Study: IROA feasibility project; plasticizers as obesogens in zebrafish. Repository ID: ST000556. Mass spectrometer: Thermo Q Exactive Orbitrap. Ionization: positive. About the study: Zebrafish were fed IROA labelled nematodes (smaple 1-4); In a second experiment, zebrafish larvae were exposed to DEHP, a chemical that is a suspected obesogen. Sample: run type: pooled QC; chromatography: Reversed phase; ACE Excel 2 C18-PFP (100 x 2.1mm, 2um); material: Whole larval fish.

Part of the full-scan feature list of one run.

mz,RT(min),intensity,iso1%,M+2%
111.541,8.44,2.3e5,-,-
158.557,8.44,1.3e5,-,-
149.552,8.44,1.5e5,-,-
167.106,8.45,2.0e5,-,-
271.115,8.46,2.4e5,13,-
109.101,8.46,3.6e5,9,-
127.112,8.46,1.5e5,9,-
169.076,8.47,1.8e5,-,-
354.193,8.47,1.2e6,59,-
255.119,8.47,2.1e5,12,-
89.507,8.47,1.9e5,-,-
215.127,8.48,1.1e6,10,-
233.137,8.48,3.3e5,10,-
197.117,8.48,3.2e5,12,-
156.559,8.48,3.1e5,18,-
179.106,8.48,1.5e5,14,-
184.133,8.48,6.1e5,11,-
224.126,8.48,3.1e5,12,-
357.235,8.48,1.9e5,30,-
354.861,8.49,2.6e5,-,-
279.170,8.49,2.6e5,19,-
129.007,8.51,6.8e5,-,-
530.788,8.51,2.7e5,58,-
313.071,8.51,2.1e5,13,-
116.034,8.51,1.4e6,5,-
132.029,8.51,1.1e6,4,14
88.039,8.51,8.6e5,4,-
160.024,8.51,8.2e5,6,-
197.008,8.51,3.9e5,13,-
213.018,8.51,3.2e5,-,-
74.024,8.51,2.6e5,-,-
116.018,8.51,2.5e5,-,-
150.023,8.51,2.3e5,15,-
138.515,8.51,2.0e5,-,-
200.017,8.51,1.8e5,-,-
147.018,8.51,1.8e5,-,-
175.013,8.51,1.4e5,-,-
97.101,8.52,4.4e5,8,-
129.554,8.52,3.0e5,-,-
127.526,8.52,2.8e5,-,-
161.117,8.52,2.5e5,10,-
107.085,8.52,2.4e5,11,-
188.549,8.52,1.8e5,-,-
152.570,8.52,1.7e5,15,-
141.062,8.52,9.1e5,-,-
141.091,8.53,4.4e5,9,-
181.084,8.53,3.5e5,10,-
140.055,8.53,1.7e5,-,-
159.102,8.53,1.6e5,-,-
141.564,8.53,1.4e5,-,-
217.552,8.53,1.4e5,-,-
95.086,8.53,2.3e5,7,-
264.180,8.53,2.2e5,11,-
158.557,8.53,9.4e5,12,-
149.551,8.53,8.6e5,-,-
170.065,8.53,7.3e5,15,-
236.149,8.53,5.7e5,10,-
115.075,8.53,2.1e5,-,-
306.190,8.53,1.9e5,16,-
278.159,8.53,1.6e5,-,-
283.115,8.54,5.0e5,13,-
329.156,8.54,1.4e5,17,-
152.070,8.56,1.9e5,-,-
253.104,8.57,1.3e5,14,-
140.068,8.57,1.3e6,6,-
129.091,8.57,1.1e6,6,-
111.080,8.57,1.1e6,7,-
139.075,8.57,8.3e5,8,9
148.554,8.57,7.5e5,-,-
83.086,8.57,6.9e5,6,-
127.539,8.57,5.3e5,-,-
254.069,8.57,4.9e5,11,-
145.549,8.57,4.4e5,-,-
168.565,8.57,3.1e5,-,-
137.045,8.57,3.1e5,-,-
387.133,8.57,2.4e5,20,-
214.583,8.57,2.3e5,17,-
140.063,8.57,1.7e5,-,-
270.042,8.57,1.4e5,-,-
279.170,8.57,1.3e5,20,-
197.078,8.57,8.7e5,10,-
219.060,8.57,1.6e5,11,-
341.157,8.59,2.0e5,18,-
221.078,8.59,1.6e5,13,-
169.086,8.59,9.6e5,10,-
191.068,8.59,3.2e5,9,-
181.086,8.60,3.1e5,11,-
216.123,8.60,2.2e5,10,-
89.507,8.61,1.9e5,-,-
167.106,8.61,1.5e5,-,-
295.114,8.61,1.4e5,17,-
235.094,8.62,1.2e6,13,1
213.112,8.62,5.7e5,12,-
258.169,8.62,3.2e5,15,-
230.138,8.62,2.3e5,13,-
313.162,8.62,2.2e5,13,-
120.044,8.62,4.9e5,8,-
241.104,8.63,1.1e6,11,1
149.551,8.63,5.9e5,-,-
158.557,8.63,5.1e5,13,-
